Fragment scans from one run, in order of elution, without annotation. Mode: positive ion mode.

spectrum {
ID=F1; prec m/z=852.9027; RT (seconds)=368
706.417, 100.0%
707.378, 45.9%
398.330, 17.2%
708.414, 12.0%
850.460, 8.5%
399.319, 5.6%
704.449, 3.5%
705.462, 2.8%
561.300, 2.5%
722.152, 2.3%
832.348, 1.9%
833.778, 1.8%
789.828, 1.6%
380.247, 1.5%
}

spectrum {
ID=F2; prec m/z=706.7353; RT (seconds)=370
560.321, 100.0%
561.357, 45.0%
398.403, 28.5%
687.162, 12.1%
690.224, 11.5%
644.116, 11.4%
688.988, 11.2%
687.757, 10.5%
641.900, 9.4%
399.294, 8.5%
646.198, 7.8%
660.884, 7.7%
591.960, 7.4%
660.033, 7.3%
}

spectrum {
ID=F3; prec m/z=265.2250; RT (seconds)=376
203.080, 100.0%
247.040, 85.2%
139.057, 12.6%
248.022, 7.0%
204.063, 6.5%
175.087, 5.4%
219.074, 5.3%
177.078, 5.3%
191.057, 3.0%
214.998, 1.9%
135.068, 1.8%
159.180, 1.5%
229.039, 1.3%
}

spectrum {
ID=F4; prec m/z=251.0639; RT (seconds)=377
209.075, 100.0%
139.074, 73.1%
233.069, 71.4%
168.050, 51.9%
193.028, 32.2%
205.074, 27.2%
189.072, 23.2%
111.132, 19.3%
220.993, 17.3%
161.037, 16.9%
236.055, 16.7%
167.030, 16.0%
191.074, 15.5%
207.016, 15.1%
}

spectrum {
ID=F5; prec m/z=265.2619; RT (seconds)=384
203.061, 100.0%
247.024, 74.1%
229.045, 19.7%
139.005, 13.7%
245.176, 11.5%
175.004, 8.3%
247.947, 6.8%
191.022, 6.4%
219.026, 5.8%
149.110, 5.1%
177.118, 5.1%
231.014, 4.9%
109.147, 4.7%
199.084, 4.3%
}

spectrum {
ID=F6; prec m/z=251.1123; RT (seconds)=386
233.076, 100.0%
209.081, 92.1%
141.024, 81.6%
205.049, 32.7%
175.102, 24.8%
139.099, 24.2%
163.069, 22.3%
221.084, 20.3%
187.140, 18.5%
133.033, 17.0%
160.990, 16.6%
235.838, 16.4%
178.995, 16.4%
232.144, 15.6%
}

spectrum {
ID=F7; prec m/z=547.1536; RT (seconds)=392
309.042, 100.0%
455.207, 89.5%
489.160, 53.8%
529.180, 43.7%
456.208, 20.6%
530.130, 20.4%
425.171, 20.1%
310.039, 19.8%
490.200, 16.4%
397.125, 15.4%
487.157, 13.2%
415.137, 9.8%
291.044, 9.2%
473.170, 9.0%
}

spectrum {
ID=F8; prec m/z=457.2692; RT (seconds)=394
439.213, 100.0%
437.233, 39.6%
421.238, 38.4%
231.103, 31.2%
243.126, 26.2%
297.144, 24.3%
438.239, 22.2%
419.150, 20.4%
403.232, 16.2%
440.219, 15.7%
305.136, 15.2%
244.164, 14.5%
299.119, 14.1%
315.103, 13.1%
}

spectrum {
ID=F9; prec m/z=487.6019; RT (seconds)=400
469.228, 100.0%
470.194, 29.7%
451.229, 10.3%
427.277, 6.2%
357.179, 5.9%
381.079, 4.6%
371.188, 4.6%
452.258, 3.9%
313.168, 3.9%
471.171, 3.7%
399.182, 3.0%
353.144, 2.9%
331.187, 2.6%
433.301, 2.4%
}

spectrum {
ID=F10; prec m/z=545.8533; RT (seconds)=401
475.133, 100.0%
455.169, 31.2%
527.170, 27.7%
476.137, 25.0%
309.062, 22.5%
487.185, 21.5%
457.144, 13.1%
517.163, 8.1%
456.263, 7.1%
528.152, 6.2%
469.158, 5.9%
488.133, 5.7%
529.168, 5.5%
447.141, 5.0%
}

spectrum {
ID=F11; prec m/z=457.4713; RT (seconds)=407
421.221, 100.0%
439.263, 80.9%
403.222, 73.3%
231.054, 65.2%
249.052, 64.3%
299.101, 44.4%
281.118, 43.4%
213.024, 28.7%
391.229, 24.2%
422.204, 23.3%
438.264, 21.0%
185.157, 20.8%
404.217, 18.9%
232.036, 18.3%
}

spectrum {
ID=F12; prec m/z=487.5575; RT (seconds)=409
469.207, 100.0%
470.208, 34.5%
471.173, 27.5%
451.183, 16.0%
453.201, 13.2%
452.259, 10.3%
468.229, 8.5%
427.197, 8.1%
353.198, 7.5%
313.203, 7.1%
371.174, 6.7%
435.181, 6.7%
363.155, 6.5%
331.172, 6.3%
}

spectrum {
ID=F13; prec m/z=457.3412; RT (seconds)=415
439.216, 100.0%
437.208, 73.5%
421.261, 64.8%
403.220, 41.6%
281.125, 36.3%
231.033, 30.6%
391.224, 29.3%
438.240, 29.0%
249.057, 28.7%
440.233, 28.2%
425.151, 24.6%
419.169, 22.6%
299.150, 20.7%
323.180, 19.3%
}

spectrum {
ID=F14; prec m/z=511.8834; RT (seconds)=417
387.159, 100.0%
495.164, 42.9%
443.134, 23.2%
317.098, 22.7%
403.155, 18.3%
388.191, 16.5%
492.153, 11.8%
411.208, 11.6%
423.227, 11.2%
465.277, 10.5%
494.080, 9.8%
455.195, 9.4%
483.210, 9.2%
493.211, 8.2%
}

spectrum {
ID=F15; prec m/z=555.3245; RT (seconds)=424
538.101, 100.0%
493.196, 92.4%
536.072, 89.5%
511.230, 87.2%
537.146, 84.7%
510.232, 68.2%
525.108, 62.0%
501.242, 60.9%
445.678, 45.5%
434.847, 45.3%
523.958, 44.6%
526.028, 42.7%
467.278, 40.6%
536.239, 38.2%
}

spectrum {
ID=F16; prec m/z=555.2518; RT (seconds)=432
536.131, 100.0%
518.113, 52.3%
537.211, 44.9%
538.159, 32.3%
555.247, 23.5%
409.108, 22.9%
511.243, 22.5%
519.110, 20.9%
469.189, 20.0%
536.282, 19.9%
492.043, 18.2%
457.143, 16.4%
517.864, 16.0%
520.255, 15.1%
}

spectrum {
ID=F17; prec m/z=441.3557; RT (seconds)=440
405.218, 100.0%
267.132, 84.0%
423.247, 80.9%
293.180, 61.7%
265.079, 56.4%
185.135, 40.7%
353.144, 30.6%
335.105, 26.7%
173.115, 23.9%
317.116, 22.3%
422.237, 22.1%
295.169, 20.7%
171.052, 19.1%
305.200, 18.3%
}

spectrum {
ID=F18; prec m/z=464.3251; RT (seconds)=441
446.242, 100.0%
392.207, 44.2%
428.255, 33.9%
447.233, 29.9%
410.249, 13.6%
393.217, 12.1%
429.242, 12.0%
374.208, 11.9%
356.193, 9.9%
400.205, 7.0%
445.238, 6.9%
268.143, 5.3%
263.178, 5.2%
418.226, 4.8%
}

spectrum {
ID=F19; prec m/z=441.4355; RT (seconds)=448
423.222, 100.0%
267.139, 46.2%
405.241, 41.5%
353.181, 41.0%
371.201, 34.8%
424.255, 32.7%
313.210, 32.5%
335.146, 26.4%
422.259, 22.9%
265.149, 21.2%
173.053, 18.0%
295.162, 17.8%
283.153, 16.6%
285.146, 16.3%
}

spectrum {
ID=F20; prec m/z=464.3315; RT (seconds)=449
446.202, 100.0%
447.211, 39.2%
392.187, 34.5%
349.064, 31.9%
445.210, 31.2%
428.227, 24.2%
427.215, 20.4%
335.060, 16.9%
429.360, 14.3%
393.151, 13.6%
448.229, 10.4%
410.237, 9.0%
350.158, 8.8%
454.207, 8.0%
}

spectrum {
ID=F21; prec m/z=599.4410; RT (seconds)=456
555.247, 100.0%
581.109, 78.4%
513.267, 51.8%
537.058, 48.4%
553.860, 43.0%
449.197, 32.4%
294.282, 32.1%
542.198, 30.1%
561.073, 27.6%
562.076, 26.9%
405.117, 25.5%
563.015, 24.7%
483.054, 23.3%
588.460, 23.3%
}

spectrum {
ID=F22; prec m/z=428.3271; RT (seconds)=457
410.198, 100.0%
392.172, 81.0%
393.191, 31.1%
411.220, 24.5%
409.265, 22.9%
374.232, 17.9%
357.112, 6.3%
375.174, 5.4%
410.681, 5.2%
356.191, 5.1%
383.116, 3.1%
381.274, 3.0%
287.190, 2.9%
368.979, 2.9%
}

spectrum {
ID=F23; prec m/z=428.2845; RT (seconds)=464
409.235, 100.0%
410.182, 56.3%
392.202, 35.8%
411.244, 33.8%
391.291, 21.2%
285.072, 15.3%
374.179, 11.1%
313.203, 8.6%
365.283, 8.5%
393.118, 8.5%
258.906, 8.4%
381.261, 8.1%
287.155, 7.5%
325.353, 7.5%
}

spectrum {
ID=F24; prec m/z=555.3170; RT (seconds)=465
536.154, 100.0%
511.158, 79.0%
537.106, 75.7%
508.089, 40.1%
510.192, 40.0%
538.120, 37.9%
509.265, 31.6%
507.266, 28.9%
538.441, 26.8%
515.928, 24.7%
493.197, 21.9%
465.121, 21.7%
486.115, 21.4%
494.269, 20.9%
}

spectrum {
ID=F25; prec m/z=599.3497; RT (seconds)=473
581.232, 100.0%
555.252, 76.9%
580.149, 62.4%
537.181, 57.7%
513.177, 56.9%
493.194, 53.5%
464.156, 51.8%
514.175, 48.5%
535.147, 43.3%
508.015, 38.9%
480.486, 37.5%
564.164, 36.9%
444.213, 36.9%
562.373, 36.4%
}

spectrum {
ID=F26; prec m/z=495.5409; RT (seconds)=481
387.187, 100.0%
478.234, 71.0%
460.207, 41.7%
388.161, 29.5%
479.208, 26.5%
442.177, 17.2%
477.174, 14.0%
461.158, 11.3%
424.158, 9.2%
443.229, 8.0%
364.157, 6.1%
477.386, 5.0%
389.098, 4.8%
259.120, 4.4%
}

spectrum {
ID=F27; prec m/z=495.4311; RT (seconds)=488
478.178, 100.0%
460.205, 59.4%
387.150, 52.1%
442.190, 50.8%
477.242, 34.8%
479.188, 29.9%
476.214, 19.4%
388.129, 18.1%
398.209, 15.1%
364.130, 14.6%
461.153, 11.5%
349.054, 10.3%
451.088, 10.2%
417.228, 9.7%
}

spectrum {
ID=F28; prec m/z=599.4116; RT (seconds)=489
581.086, 100.0%
579.789, 58.0%
580.091, 55.9%
582.059, 51.2%
556.176, 50.0%
555.171, 41.1%
562.060, 34.9%
513.160, 33.5%
512.157, 29.0%
578.445, 28.6%
583.147, 27.7%
563.056, 26.6%
552.835, 24.2%
537.053, 24.1%
}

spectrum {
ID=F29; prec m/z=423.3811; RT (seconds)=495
251.065, 100.0%
295.163, 50.6%
243.005, 42.7%
369.045, 29.1%
405.125, 28.5%
195.057, 24.5%
351.005, 24.3%
387.148, 24.2%
252.116, 21.0%
277.144, 19.7%
175.022, 19.2%
204.989, 18.8%
244.116, 18.5%
338.323, 17.3%
}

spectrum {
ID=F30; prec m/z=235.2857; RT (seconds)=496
159.130, 100.0%
191.115, 99.0%
189.107, 74.4%
203.057, 59.3%
175.107, 43.5%
176.112, 36.2%
147.145, 25.8%
185.097, 21.7%
207.069, 20.4%
217.087, 20.4%
157.083, 20.1%
131.091, 13.4%
179.108, 9.4%
193.110, 8.7%
}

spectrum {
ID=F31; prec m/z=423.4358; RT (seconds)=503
405.216, 100.0%
251.049, 44.0%
387.198, 41.4%
195.073, 35.8%
324.349, 33.9%
353.177, 20.7%
406.180, 19.0%
404.150, 15.3%
335.136, 12.6%
388.234, 12.1%
325.292, 11.1%
243.082, 9.7%
377.224, 8.4%
394.185, 7.1%
}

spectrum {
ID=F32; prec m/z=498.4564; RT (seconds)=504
462.253, 100.0%
480.202, 45.2%
463.245, 30.4%
444.234, 29.7%
426.241, 18.0%
481.218, 15.0%
408.232, 11.0%
445.218, 10.9%
427.179, 8.8%
409.192, 6.0%
387.164, 5.9%
479.257, 3.5%
398.239, 2.8%
482.330, 2.7%
}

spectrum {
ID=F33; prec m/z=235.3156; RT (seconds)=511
159.094, 100.0%
191.128, 69.2%
189.088, 61.8%
175.071, 57.0%
203.071, 56.4%
185.071, 49.9%
147.068, 45.8%
157.118, 32.9%
207.112, 28.1%
176.086, 25.4%
131.099, 18.5%
193.139, 15.1%
119.060, 14.9%
217.101, 12.9%
}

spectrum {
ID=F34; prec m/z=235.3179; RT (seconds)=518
159.104, 100.0%
189.116, 85.3%
175.098, 75.4%
203.074, 58.3%
191.116, 56.0%
157.115, 40.9%
207.100, 38.3%
185.057, 33.4%
147.114, 32.4%
176.075, 31.0%
193.117, 24.6%
217.091, 22.6%
131.083, 18.6%
161.085, 17.3%
}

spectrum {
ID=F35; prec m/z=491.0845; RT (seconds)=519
257.058, 100.0%
415.100, 73.0%
471.214, 36.8%
258.068, 23.6%
472.242, 22.6%
473.185, 15.9%
445.220, 13.3%
474.205, 12.9%
454.181, 11.6%
455.211, 10.5%
453.155, 9.4%
437.219, 7.1%
401.203, 6.8%
278.960, 6.5%
}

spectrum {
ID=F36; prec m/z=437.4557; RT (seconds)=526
303.101, 100.0%
421.249, 21.2%
419.193, 19.9%
303.995, 19.4%
418.200, 15.2%
267.245, 12.4%
420.232, 11.2%
363.209, 10.3%
408.193, 9.8%
407.215, 9.1%
265.018, 7.7%
414.716, 7.5%
257.150, 7.0%
225.178, 6.3%
}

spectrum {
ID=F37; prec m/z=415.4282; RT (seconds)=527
119.081, 100.0%
295.067, 30.8%
397.099, 14.6%
133.093, 14.0%
277.052, 11.8%
120.134, 10.5%
126.986, 7.5%
279.142, 7.0%
246.965, 6.0%
259.025, 3.6%
134.010, 3.6%
171.016, 3.1%
145.024, 3.0%
399.082, 2.8%
}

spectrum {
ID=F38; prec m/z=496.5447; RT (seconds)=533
460.174, 100.0%
478.211, 98.1%
442.215, 77.3%
479.230, 60.3%
477.108, 41.5%
396.126, 40.1%
424.172, 38.5%
461.294, 28.4%
443.200, 23.9%
462.231, 21.0%
425.174, 20.7%
477.311, 20.2%
387.108, 19.4%
397.136, 16.8%
}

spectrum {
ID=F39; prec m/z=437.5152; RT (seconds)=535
419.258, 100.0%
421.234, 70.7%
303.078, 57.7%
410.280, 47.9%
420.235, 38.3%
267.173, 33.4%
401.256, 32.5%
227.123, 32.4%
420.933, 27.0%
269.145, 24.2%
408.153, 22.5%
173.049, 21.1%
393.257, 18.0%
310.109, 17.6%
}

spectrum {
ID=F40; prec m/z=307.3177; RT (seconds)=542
289.111, 100.0%
271.149, 47.6%
270.007, 40.5%
287.106, 36.6%
230.998, 34.5%
276.897, 27.8%
238.124, 24.6%
250.082, 20.7%
152.871, 20.2%
235.147, 19.5%
259.202, 18.4%
222.991, 18.2%
237.053, 17.0%
227.048, 14.6%
}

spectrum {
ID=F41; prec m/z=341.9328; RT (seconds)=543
186.215, 100.0%
200.178, 23.6%
155.061, 9.4%
187.193, 5.2%
323.121, 4.5%
202.140, 4.3%
294.865, 4.1%
201.225, 4.0%
324.109, 2.8%
280.303, 2.4%
244.170, 2.2%
245.208, 2.2%
296.305, 2.2%
267.273, 2.0%
}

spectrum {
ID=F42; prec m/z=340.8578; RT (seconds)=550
200.206, 100.0%
186.208, 65.2%
321.241, 10.8%
184.199, 10.5%
323.087, 8.2%
155.098, 7.9%
213.150, 7.1%
321.062, 7.1%
187.176, 6.7%
321.970, 5.8%
283.149, 4.9%
201.221, 4.4%
324.164, 4.1%
303.272, 3.9%
}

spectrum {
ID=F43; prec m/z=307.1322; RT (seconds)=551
287.201, 100.0%
289.090, 98.2%
285.055, 66.8%
152.834, 54.6%
288.130, 54.5%
229.058, 45.5%
251.114, 35.6%
282.897, 30.8%
176.116, 27.8%
201.147, 27.0%
274.991, 26.7%
254.803, 26.2%
286.334, 25.5%
264.205, 25.3%
}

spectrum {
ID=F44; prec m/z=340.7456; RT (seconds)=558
155.135, 100.0%
186.223, 92.9%
200.159, 45.1%
187.238, 10.8%
321.025, 10.5%
201.128, 10.0%
156.197, 9.2%
321.194, 6.3%
184.067, 4.5%
320.128, 4.1%
279.159, 3.9%
293.952, 3.8%
280.034, 3.2%
237.153, 3.2%
}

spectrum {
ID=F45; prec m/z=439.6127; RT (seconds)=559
421.171, 100.0%
420.208, 47.3%
410.252, 32.9%
281.064, 32.7%
423.155, 25.6%
231.092, 24.7%
213.106, 23.9%
161.176, 21.9%
422.214, 21.6%
203.177, 19.3%
215.117, 17.6%
263.139, 16.9%
269.100, 16.8%
237.085, 16.1%
}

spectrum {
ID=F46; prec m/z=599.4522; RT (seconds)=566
582.327, 100.0%
555.274, 79.8%
583.212, 70.1%
580.262, 55.0%
581.428, 48.5%
581.216, 43.0%
452.967, 40.5%
551.972, 37.8%
511.200, 32.4%
535.003, 32.0%
587.111, 31.8%
564.068, 30.7%
388.017, 27.0%
491.179, 25.0%
}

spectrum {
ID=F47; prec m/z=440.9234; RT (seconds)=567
423.231, 100.0%
421.221, 70.7%
281.085, 44.1%
422.252, 41.5%
424.184, 28.3%
403.135, 19.3%
397.148, 18.1%
405.226, 18.0%
299.158, 17.9%
395.290, 16.9%
215.135, 15.1%
411.266, 13.9%
323.160, 13.4%
249.046, 13.3%
}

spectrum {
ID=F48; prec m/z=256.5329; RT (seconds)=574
219.176, 100.0%
237.294, 43.1%
198.209, 42.0%
181.147, 34.0%
237.028, 33.6%
240.116, 31.4%
236.761, 29.9%
220.224, 29.3%
194.178, 28.2%
130.164, 26.9%
167.104, 23.0%
171.084, 22.4%
200.084, 20.3%
231.959, 18.8%
}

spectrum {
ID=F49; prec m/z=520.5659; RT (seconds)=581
184.044, 100.0%
502.276, 81.0%
503.225, 18.1%
184.996, 6.8%
503.375, 4.7%
473.176, 1.9%
483.960, 1.5%
511.087, 1.5%
504.154, 1.3%
502.712, 1.2%
423.272, 1.2%
504.349, 1.1%
}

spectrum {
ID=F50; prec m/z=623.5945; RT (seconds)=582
318.261, 100.0%
551.200, 82.2%
569.147, 75.6%
423.248, 68.2%
369.196, 58.2%
495.232, 54.2%
477.155, 44.7%
441.189, 26.4%
578.923, 21.3%
300.186, 18.4%
282.321, 18.2%
419.153, 17.3%
424.056, 15.4%
570.113, 14.0%
}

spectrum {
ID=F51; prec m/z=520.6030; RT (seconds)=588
502.306, 100.0%
184.064, 28.7%
503.276, 28.0%
504.213, 3.1%
185.042, 1.6%
365.128, 1.1%
}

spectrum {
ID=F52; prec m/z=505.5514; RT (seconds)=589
349.113, 100.0%
299.161, 61.4%
350.108, 16.9%
489.224, 13.3%
300.154, 7.5%
348.083, 6.4%
351.099, 3.5%
490.274, 2.5%
487.100, 2.1%
242.990, 1.9%
350.272, 1.8%
441.959, 1.4%
303.803, 1.3%
460.293, 1.1%
}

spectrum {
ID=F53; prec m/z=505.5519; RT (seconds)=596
489.229, 100.0%
349.106, 91.7%
299.160, 60.4%
350.146, 21.1%
490.231, 19.5%
300.127, 15.1%
488.193, 15.0%
348.188, 8.7%
486.129, 8.0%
487.253, 7.6%
351.100, 5.3%
420.156, 4.9%
301.171, 4.0%
497.035, 4.0%
}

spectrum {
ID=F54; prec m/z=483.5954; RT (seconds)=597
467.274, 100.0%
438.259, 51.1%
468.253, 31.5%
465.247, 25.0%
427.274, 24.0%
277.149, 23.7%
464.234, 22.0%
321.114, 20.7%
423.176, 20.0%
439.282, 18.9%
466.106, 17.7%
327.107, 15.3%
371.195, 13.2%
339.220, 11.4%
}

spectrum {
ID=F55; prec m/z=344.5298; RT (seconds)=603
120.123, 100.0%
300.325, 93.7%
102.110, 52.7%
240.242, 22.4%
186.223, 14.1%
121.076, 10.9%
282.302, 10.0%
325.167, 9.0%
301.196, 8.3%
103.022, 7.9%
244.869, 6.9%
327.044, 6.7%
307.025, 6.2%
309.147, 5.4%
}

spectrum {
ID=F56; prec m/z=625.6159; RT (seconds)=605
349.115, 100.0%
419.136, 67.4%
469.177, 39.6%
607.258, 38.0%
609.051, 33.9%
470.140, 24.1%
606.769, 23.0%
579.971, 22.0%
578.914, 19.7%
603.123, 17.2%
541.197, 17.1%
608.578, 17.0%
393.158, 16.9%
369.176, 16.9%
}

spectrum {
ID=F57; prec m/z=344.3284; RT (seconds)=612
186.227, 100.0%
184.178, 33.0%
187.234, 15.8%
202.187, 12.4%
240.245, 10.7%
342.409, 9.0%
185.170, 8.0%
324.268, 2.8%
325.180, 2.8%
300.260, 2.7%
320.148, 2.5%
244.948, 2.2%
203.237, 2.0%
241.148, 1.7%
}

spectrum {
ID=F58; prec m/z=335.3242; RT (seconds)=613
315.132, 100.0%
289.141, 78.2%
236.069, 64.3%
241.214, 58.7%
238.044, 57.8%
273.051, 53.7%
245.272, 53.1%
280.228, 52.9%
318.085, 48.1%
314.147, 44.8%
274.124, 44.5%
233.991, 41.3%
277.834, 40.7%
296.353, 38.2%
}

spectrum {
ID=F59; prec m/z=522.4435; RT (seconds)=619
504.316, 100.0%
184.069, 91.8%
505.314, 23.9%
506.280, 6.3%
185.086, 6.3%
510.459, 2.0%
482.053, 1.3%
339.241, 1.2%
456.960, 1.1%
405.116, 1.1%
499.866, 1.1%
275.772, 1.0%
}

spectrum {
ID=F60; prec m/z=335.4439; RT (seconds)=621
318.140, 100.0%
280.170, 93.0%
317.115, 71.2%
316.197, 61.4%
242.022, 44.9%
292.772, 43.1%
333.741, 42.9%
316.904, 42.5%
330.910, 40.8%
248.209, 38.1%
306.098, 30.8%
109.147, 28.8%
275.055, 28.6%
310.956, 28.4%
}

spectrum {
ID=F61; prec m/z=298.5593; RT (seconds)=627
239.066, 100.0%
281.215, 60.8%
197.147, 55.9%
186.126, 44.4%
279.805, 43.8%
280.177, 41.7%
151.116, 37.2%
279.137, 35.6%
252.147, 34.7%
274.803, 33.6%
255.147, 30.6%
141.174, 24.0%
281.990, 22.6%
187.021, 21.8%
}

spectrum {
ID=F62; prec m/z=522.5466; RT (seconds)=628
504.315, 100.0%
184.055, 29.3%
505.338, 27.2%
506.312, 3.7%
502.278, 2.3%
185.107, 2.0%
503.325, 1.1%
}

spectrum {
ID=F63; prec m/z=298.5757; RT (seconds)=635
279.136, 100.0%
219.013, 56.8%
282.922, 32.3%
280.122, 31.0%
187.022, 26.5%
286.067, 26.0%
270.244, 25.6%
245.116, 24.8%
257.022, 24.3%
216.897, 21.9%
225.210, 18.4%
281.144, 18.4%
237.178, 18.2%
159.209, 17.5%
}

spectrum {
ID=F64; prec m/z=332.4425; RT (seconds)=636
240.269, 100.0%
241.256, 18.7%
313.239, 11.4%
314.118, 3.8%
296.204, 3.3%
330.273, 2.1%
228.103, 2.1%
304.276, 1.6%
285.201, 1.6%
233.013, 1.3%
318.116, 1.3%
304.084, 1.3%
136.120, 1.2%
275.036, 1.2%
}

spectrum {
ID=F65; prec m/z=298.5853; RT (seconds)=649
183.114, 100.0%
279.165, 69.8%
184.129, 11.8%
270.330, 10.5%
280.302, 7.3%
268.156, 6.7%
251.270, 6.3%
243.232, 6.1%
201.209, 4.9%
261.171, 4.1%
280.009, 3.5%
252.178, 3.4%
233.084, 3.2%
210.897, 2.5%
}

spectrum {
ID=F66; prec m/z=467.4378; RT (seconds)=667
451.279, 100.0%
355.049, 79.9%
283.167, 66.3%
311.056, 31.0%
198.889, 16.8%
450.763, 13.0%
421.274, 12.8%
450.266, 12.6%
448.317, 10.5%
449.448, 9.4%
447.341, 7.7%
449.204, 7.6%
355.958, 6.1%
423.278, 6.1%
}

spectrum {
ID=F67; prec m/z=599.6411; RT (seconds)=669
581.373, 100.0%
415.221, 81.6%
546.464, 80.2%
582.295, 45.7%
583.238, 37.0%
581.033, 33.6%
518.232, 32.9%
555.179, 29.1%
564.363, 25.0%
582.599, 24.2%
547.471, 22.5%
580.462, 22.4%
540.190, 19.4%
521.083, 17.8%
}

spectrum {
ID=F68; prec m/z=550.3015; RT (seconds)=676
236.079, 100.0%
533.315, 32.3%
294.116, 21.1%
238.040, 12.1%
534.194, 10.4%
393.108, 6.0%
448.316, 5.7%
287.087, 4.8%
237.061, 4.7%
504.423, 4.7%
343.236, 4.7%
154.121, 3.0%
527.907, 2.8%
505.288, 2.7%
}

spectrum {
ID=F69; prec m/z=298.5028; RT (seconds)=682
279.100, 100.0%
263.178, 39.4%
261.055, 38.5%
213.134, 31.7%
281.144, 29.2%
221.053, 19.6%
268.335, 18.8%
280.176, 17.2%
237.053, 15.6%
128.928, 15.1%
251.115, 14.6%
252.220, 14.0%
269.303, 13.6%
275.929, 13.3%
}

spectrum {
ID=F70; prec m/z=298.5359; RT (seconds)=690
273.959, 100.0%
263.191, 94.5%
233.145, 71.6%
274.772, 70.4%
280.157, 67.9%
239.272, 66.0%
158.178, 53.4%
243.115, 45.0%
251.147, 41.5%
244.209, 38.5%
230.115, 36.4%
177.147, 33.4%
138.865, 26.9%
237.240, 23.9%
}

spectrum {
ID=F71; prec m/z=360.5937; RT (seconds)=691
268.278, 100.0%
269.242, 20.2%
342.131, 11.6%
341.098, 5.7%
299.260, 4.4%
298.301, 4.3%
289.928, 3.6%
281.053, 3.3%
287.151, 3.1%
319.008, 2.6%
312.982, 2.6%
258.178, 2.5%
270.084, 2.5%
249.084, 2.5%
}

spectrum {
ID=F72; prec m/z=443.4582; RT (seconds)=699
425.207, 100.0%
325.295, 67.8%
424.211, 58.5%
311.264, 39.1%
426.172, 36.6%
407.221, 35.7%
397.201, 31.0%
397.729, 25.5%
427.236, 25.1%
241.104, 24.4%
382.394, 24.2%
261.101, 23.9%
424.785, 23.4%
385.278, 22.6%
}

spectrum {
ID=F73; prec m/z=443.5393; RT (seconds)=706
311.294, 100.0%
261.085, 24.0%
312.249, 11.5%
425.154, 11.3%
424.343, 9.4%
426.268, 7.0%
356.954, 5.4%
262.092, 5.2%
384.318, 5.0%
315.158, 4.5%
427.086, 4.3%
405.215, 4.2%
367.131, 4.0%
364.197, 4.0%
}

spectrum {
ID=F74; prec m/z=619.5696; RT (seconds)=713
437.141, 100.0%
560.241, 75.1%
499.365, 74.0%
561.276, 73.2%
575.066, 71.0%
602.220, 55.9%
583.265, 51.4%
603.259, 50.8%
600.287, 47.3%
559.965, 47.2%
601.240, 46.7%
520.122, 42.5%
576.313, 37.7%
600.482, 34.4%
}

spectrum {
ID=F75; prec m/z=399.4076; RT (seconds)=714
311.283, 100.0%
149.053, 69.8%
381.196, 66.2%
299.123, 45.1%
296.138, 33.7%
382.288, 32.4%
269.136, 31.5%
354.160, 29.8%
271.144, 27.7%
352.307, 20.6%
350.347, 20.2%
296.339, 19.0%
379.193, 18.8%
383.187, 18.6%
}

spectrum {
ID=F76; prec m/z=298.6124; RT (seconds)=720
223.080, 100.0%
198.991, 66.3%
186.897, 61.0%
168.959, 56.1%
166.897, 52.0%
233.084, 47.6%
239.928, 42.6%
268.272, 42.4%
261.867, 34.8%
199.834, 28.9%
284.772, 26.2%
274.802, 26.0%
113.116, 21.4%
216.928, 21.0%
}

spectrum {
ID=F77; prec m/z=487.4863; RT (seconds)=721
469.229, 100.0%
427.357, 71.1%
429.343, 49.0%
408.358, 42.3%
427.172, 40.5%
470.279, 39.6%
264.029, 39.4%
433.264, 38.9%
427.991, 38.6%
443.741, 35.6%
451.238, 34.4%
445.092, 33.9%
468.243, 33.7%
221.990, 32.4%
}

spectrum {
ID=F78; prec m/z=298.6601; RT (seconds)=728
227.116, 100.0%
255.176, 94.7%
253.261, 76.8%
276.834, 59.2%
198.991, 53.9%
214.084, 49.5%
272.198, 48.4%
261.022, 34.0%
279.178, 30.3%
128.021, 24.4%
219.146, 22.5%
160.177, 22.4%
243.147, 21.2%
153.147, 18.8%
}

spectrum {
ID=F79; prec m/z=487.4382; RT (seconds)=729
426.431, 100.0%
468.218, 34.1%
427.384, 25.6%
467.311, 21.7%
305.256, 19.4%
469.187, 17.7%
407.270, 15.9%
471.245, 15.1%
409.399, 14.9%
470.413, 13.2%
399.206, 10.3%
303.174, 10.1%
150.162, 9.3%
149.126, 9.2%
}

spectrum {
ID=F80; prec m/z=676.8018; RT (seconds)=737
481.249, 100.0%
563.254, 66.9%
336.131, 46.6%
549.274, 32.7%
659.273, 25.0%
657.561, 19.0%
463.251, 18.9%
630.467, 16.7%
618.376, 16.6%
597.147, 15.9%
658.323, 15.8%
656.827, 14.1%
350.099, 14.0%
641.027, 13.9%
}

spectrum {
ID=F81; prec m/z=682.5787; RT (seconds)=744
568.237, 100.0%
569.238, 56.0%
596.194, 46.6%
482.176, 34.1%
483.155, 19.5%
550.230, 14.2%
597.207, 12.7%
570.280, 9.9%
665.295, 7.6%
654.313, 6.9%
484.193, 6.9%
284.083, 6.1%
397.242, 4.4%
336.131, 4.2%
}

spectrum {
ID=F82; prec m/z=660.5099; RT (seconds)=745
519.213, 100.0%
417.226, 68.3%
632.270, 53.8%
520.205, 29.4%
633.322, 25.4%
418.229, 14.7%
403.202, 12.4%
632.401, 8.7%
547.204, 8.6%
634.292, 7.6%
285.957, 5.6%
244.081, 4.3%
633.592, 4.3%
405.107, 3.6%
}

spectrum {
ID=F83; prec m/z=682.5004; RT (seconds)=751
568.230, 100.0%
353.272, 79.4%
665.308, 71.1%
596.201, 47.5%
483.149, 42.4%
569.212, 41.4%
515.851, 39.1%
482.169, 35.0%
666.247, 28.7%
597.155, 16.1%
663.378, 16.0%
599.174, 14.0%
550.278, 12.4%
609.281, 11.5%
}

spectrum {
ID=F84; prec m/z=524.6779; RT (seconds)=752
359.161, 100.0%
313.229, 68.9%
359.676, 41.6%
479.130, 25.9%
360.213, 22.3%
357.691, 11.9%
360.734, 11.8%
507.249, 11.5%
496.241, 10.3%
314.386, 9.2%
331.240, 8.6%
463.195, 8.4%
327.275, 8.1%
465.282, 7.6%
}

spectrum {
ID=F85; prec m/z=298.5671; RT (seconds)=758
213.022, 100.0%
254.999, 78.7%
206.945, 70.5%
277.959, 70.3%
210.054, 63.0%
274.336, 51.0%
208.959, 48.9%
270.136, 46.3%
229.741, 38.6%
251.053, 38.3%
119.115, 36.8%
161.147, 36.7%
130.959, 34.4%
156.991, 29.0%
}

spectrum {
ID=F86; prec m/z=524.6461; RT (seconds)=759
327.156, 100.0%
479.311, 88.6%
509.307, 67.6%
506.366, 41.7%
480.255, 40.0%
507.329, 35.2%
508.381, 33.2%
505.340, 22.8%
283.133, 20.5%
460.977, 18.5%
504.524, 18.1%
391.356, 17.7%
476.998, 17.3%
221.068, 13.8%
}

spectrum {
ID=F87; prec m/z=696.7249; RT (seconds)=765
582.241, 100.0%
583.209, 39.6%
422.211, 34.6%
497.157, 28.6%
280.084, 15.3%
308.135, 13.8%
423.240, 10.0%
584.346, 9.8%
412.129, 7.9%
336.182, 7.7%
394.135, 6.9%
525.217, 6.4%
598.179, 6.4%
453.275, 5.9%
}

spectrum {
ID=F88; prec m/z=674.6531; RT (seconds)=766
417.205, 100.0%
258.122, 18.6%
418.206, 16.4%
561.320, 3.2%
259.091, 2.2%
417.886, 1.7%
303.023, 1.3%
215.084, 1.2%
657.147, 1.1%
}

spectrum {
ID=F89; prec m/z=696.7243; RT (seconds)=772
582.232, 100.0%
583.230, 38.2%
422.207, 31.8%
497.152, 17.6%
280.108, 12.6%
336.054, 9.6%
412.211, 7.4%
598.282, 7.2%
308.108, 6.7%
584.271, 6.1%
453.243, 5.1%
498.226, 5.0%
394.131, 4.8%
423.187, 4.7%
}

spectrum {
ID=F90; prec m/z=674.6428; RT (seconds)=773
417.218, 100.0%
418.212, 15.9%
258.149, 14.2%
561.190, 2.9%
655.337, 2.2%
658.550, 2.0%
259.133, 1.9%
610.049, 1.3%
533.099, 1.3%
656.435, 1.3%
655.065, 1.2%
614.282, 1.0%
535.235, 1.0%
}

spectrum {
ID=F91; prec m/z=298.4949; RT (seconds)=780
280.999, 100.0%
254.277, 46.6%
280.234, 41.9%
293.147, 33.5%
113.055, 32.7%
242.084, 31.9%
211.147, 29.4%
240.022, 28.5%
261.053, 27.7%
270.179, 27.0%
239.130, 24.4%
172.906, 23.1%
173.121, 16.2%
282.866, 15.7%
}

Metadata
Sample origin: Fungi
Acquired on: amaZon X
Preparation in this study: Crude extracts of fungal strains in pure culture analysed by UPLC-ESI-MS/MS on an amaZon X ion trap.
Sample: material: crude extract of pure fungal culture; method: UPLC-ESI-MS/MS, amaZon X; setting: root endosphere isolate
Dataset: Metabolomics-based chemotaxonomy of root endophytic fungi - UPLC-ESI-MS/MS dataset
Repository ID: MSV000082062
